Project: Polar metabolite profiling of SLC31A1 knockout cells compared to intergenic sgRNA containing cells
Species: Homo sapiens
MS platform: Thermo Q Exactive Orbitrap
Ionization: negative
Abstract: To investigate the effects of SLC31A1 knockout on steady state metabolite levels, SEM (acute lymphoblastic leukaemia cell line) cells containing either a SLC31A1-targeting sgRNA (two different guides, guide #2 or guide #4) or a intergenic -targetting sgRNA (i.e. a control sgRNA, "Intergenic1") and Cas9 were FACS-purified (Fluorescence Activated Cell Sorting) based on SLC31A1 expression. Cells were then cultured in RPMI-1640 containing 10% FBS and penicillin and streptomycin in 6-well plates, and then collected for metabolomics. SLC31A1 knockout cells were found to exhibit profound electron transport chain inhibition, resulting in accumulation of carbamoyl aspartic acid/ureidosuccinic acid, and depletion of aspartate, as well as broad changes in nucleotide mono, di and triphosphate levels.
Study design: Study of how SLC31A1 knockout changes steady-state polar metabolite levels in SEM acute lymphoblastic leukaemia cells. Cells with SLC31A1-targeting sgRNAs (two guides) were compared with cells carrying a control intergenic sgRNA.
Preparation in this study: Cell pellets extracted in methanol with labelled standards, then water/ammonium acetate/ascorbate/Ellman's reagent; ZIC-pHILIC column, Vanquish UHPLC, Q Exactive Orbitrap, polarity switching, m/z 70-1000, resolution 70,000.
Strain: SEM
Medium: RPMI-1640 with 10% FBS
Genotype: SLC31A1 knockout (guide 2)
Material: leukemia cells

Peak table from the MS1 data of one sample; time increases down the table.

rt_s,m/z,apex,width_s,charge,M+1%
615,230.067,9.9e4,14,-,-
616,89.024,1.3e6,6,-,-
616,198.058,3.2e5,31,-,-
616,346.008,2.7e5,13,-,-
616,269.030,1.2e5,27,-,-
616,225.040,1.2e5,25,-,-
616,111.045,1.0e5,37,-,-
616,351.102,9.7e4,8,-,-
617,197.979,6.4e5,19,-,-
617,193.035,2.9e5,13,-,-
617,186.038,2.0e5,14,-,-
617,461.903,1.7e5,82,-,-
617,219.968,1.3e5,28,-,-
617,103.040,1.3e5,13,-,-
617,320.079,1.1e5,7,-,-
617,382.080,9.6e4,16,-,-
619,302.534,2.5e5,12,-,-
619,177.040,2.4e5,17,-,-
619,328.981,2.1e5,10,-,-
619,258.921,1.6e5,48,-,-
619,321.064,1.2e5,12,-,-
620,73.029,3.8e5,12,-,-
620,628.059,3.0e5,10,-,-
620,251.003,2.9e5,8,-,-
620,303.053,1.7e5,8,-,-
620,613.143,1.7e5,13,-,-
620,755.080,1.6e5,10,-,-
620,297.025,1.3e5,48,-,-
620,131.024,1.0e5,22,-,-
621,219.051,1.3e6,13,1,12
621,460.900,8.0e5,117,-,-
621,136.994,4.3e5,25,-,-
621,155.035,2.7e5,17,-,-
621,228.051,2.5e5,13,-,-
621,173.046,2.1e5,19,-,-
622,365.053,4.7e5,14,1,14
622,154.947,3.6e5,39,-,-
622,347.043,3.2e5,8,-,-
622,442.962,2.1e5,16,-,-
622,185.046,1.9e5,17,-,-
622,411.078,1.2e5,10,-,-
622,96.009,1.2e5,22,-,-
622,189.004,1.1e5,10,-,-
623,390.981,4.4e5,15,-,-
623,310.057,3.1e5,10,-,-
623,279.036,2.7e5,12,-,-
623,364.057,1.5e5,12,-,-
623,202.072,1.4e5,16,-,-
623,231.015,1.3e5,35,-,-
623,114.056,1.2e5,23,-,-
623,587.996,9.3e4,12,-,-
624,121.029,6.1e5,97,-,-
624,460.972,1.0e5,9,-,-
624,337.041,9.7e4,16,-,-
624,244.046,9.5e4,24,-,-
625,99.009,9.2e5,12,-,-
625,195.030,1.6e5,21,-,-
625,343.029,1.3e5,19,-,-
625,450.948,1.2e5,28,-,-
625,546.935,1.1e5,15,-,-
625,188.986,1.1e5,19,-,-
627,231.051,1.1e6,10,1,13
627,157.014,8.4e5,10,1,12
627,586.993,4.1e5,12,-,-
627,149.024,4.0e5,13,-,-
627,372.971,3.5e5,17,-,-
627,127.999,3.4e5,34,-,-
627,459.905,2.7e5,96,-,-
627,406.009,1.4e5,20,-,-
627,389.985,1.3e5,15,-,-
628,175.025,3.5e5,23,-,-
628,207.051,3.0e5,12,-,-
628,152.981,2.7e5,16,-,-
628,423.039,2.5e5,10,-,-
628,405.029,2.0e5,12,-,-
628,425.003,1.8e5,10,-,-
628,468.959,1.8e5,10,-,-
628,251.017,1.1e5,10,-,-
628,346.024,1.1e5,15,-,-
628,443.013,1.1e5,7,-,-
628,313.004,1.1e5,20,-,-
629,245.030,1.2e6,12,1,12
629,419.068,1.2e6,10,1,14
629,408.047,8.7e5,10,-,-
629,258.062,2.8e5,12,-,-
629,197.915,2.8e5,29,-,-
629,441.050,1.7e5,9,-,-
629,217.016,1.5e5,12,-,-
629,361.040,1.2e5,10,-,-
629,196.025,1.0e5,10,-,-
629,253.050,9.7e4,6,-,-
629,487.020,9.6e4,12,-,-
630,427.054,1.5e6,10,1,16
630,105.019,1.4e6,6,-,-
630,85.029,9.8e5,20,-,-
630,173.009,4.9e5,15,-,-
630,218.031,4.9e5,35,-,-
630,390.036,4.4e5,12,-,-
630,426.057,4.1e5,9,-,-
630,130.998,2.3e5,17,-,-
630,228.945,1.6e5,13,-,-
630,397.043,1.0e5,14,-,-
630,142.999,9.6e4,22,-,-
631,293.051,8.5e5,13,1,12
631,235.046,5.2e5,12,-,-
631,83.014,4.5e5,22,-,-
631,311.062,2.5e5,13,-,-
631,341.073,2.4e5,28,-,-
631,281.051,1.9e5,14,-,-
631,409.063,1.1e5,13,-,-
631,191.011,1.1e5,12,-,-
632,127.004,7.4e5,21,-,-
632,108.003,4.2e5,14,-,-
632,381.048,3.8e5,19,-,-
632,265.056,3.4e5,15,-,-
632,518.975,1.4e5,12,-,-
632,381.005,1.3e5,13,-,-
632,252.999,1.0e5,12,-,-
634,251.041,5.1e5,27,1,10
634,421.024,2.7e5,12,-,-
634,247.031,2.3e5,10,-,-
634,118.051,1.6e5,10,-,-
634,112.012,1.4e5,20,-,-
634,183.030,9.7e4,21,-,-
634,110.025,9.4e4,48,-,-
635,406.031,1.0e6,13,-,-
635,424.042,9.2e5,12,-,-
635,440.998,3.2e5,14,-,-
635,306.940,1.7e5,13,-,-
635,102.028,1.6e5,10,-,-
635,233.011,1.3e5,10,-,-
636,228.997,7.7e5,14,-,-
636,399.042,6.3e5,13,1,15
636,379.033,4.1e5,16,-,-
636,459.000,3.0e5,10,1,22
636,388.966,2.6e5,13,-,-
636,149.028,2.3e5,10,-,-
636,456.992,2.2e5,10,-,-
636,189.021,1.9e5,12,-,-
636,458.987,1.1e5,8,-,-
636,94.977,1.1e5,16,-,-
637,437.019,7.9e5,8,1,14
637,417.053,3.8e5,12,-,-
637,266.998,2.7e5,14,-,-
637,480.982,2.0e5,12,-,-
637,419.047,1.7e5,10,-,-
637,118.998,1.7e5,15,-,-
637,244.970,1.1e5,9,-,-
638,244.939,2.7e5,12,-,-
638,438.982,2.1e5,9,-,-
638,378.037,1.1e5,12,-,-
638,380.052,1.1e5,17,-,-
638,443.005,9.8e4,8,-,-
639,310.988,3.1e5,14,-,-
639,113.024,2.6e5,17,-,-
639,139.004,1.1e5,19,-,-
639,427.042,9.7e4,9,-,-
639,309.992,9.4e4,17,-,-
641,602.987,5.6e5,14,1,25
641,108.003,3.7e5,7,-,-
641,116.983,1.5e5,26,-,-
642,242.031,9.2e5,10,1,12
642,197.977,6.7e5,33,-,-
642,453.993,5.4e5,8,1,20
642,171.030,2.5e5,10,-,-
642,223.046,1.6e5,10,-,-
643,201.981,1.6e5,17,-,-
643,227.020,1.2e5,8,-,-
643,198.016,9.5e4,34,-,-
643,466.943,9.3e4,16,-,-
644,247.046,1.4e6,10,1,9
644,133.014,9.0e5,3,-,-
644,286.919,6.7e5,125,-,-
644,205.035,5.6e5,15,1,10
644,154.981,3.4e5,10,-,-
644,194.906,2.2e5,8,-,-
644,198.002,1.7e5,33,-,-
644,641.946,1.5e5,12,-,-
644,391.089,1.5e5,14,-,-
644,182.046,1.1e5,13,-,-
644,143.035,1.0e5,28,-,-
644,198.040,9.5e4,8,-,-
645,221.030,5.7e5,21,-,-
645,369.031,3.5e5,7,-,-
645,198.063,2.7e5,7,-,-
645,154.003,2.5e5,31,-,-
645,172.025,2.1e5,9,-,-
645,387.042,1.7e5,13,-,-
645,428.029,1.3e5,12,-,-
645,197.958,1.2e5,12,-,-
645,174.947,1.1e5,27,-,-
645,107.991,9.7e4,10,-,-
646,572.977,4.2e5,12,1,25
646,423.983,3.4e5,8,-,-
646,407.083,2.7e5,22,-,-
646,126.020,1.9e5,13,-,-
646,410.987,1.6e5,9,-,-
646,259.022,1.6e5,9,-,-
646,86.025,1.4e5,14,-,-
646,142.014,1.1e5,16,-,-
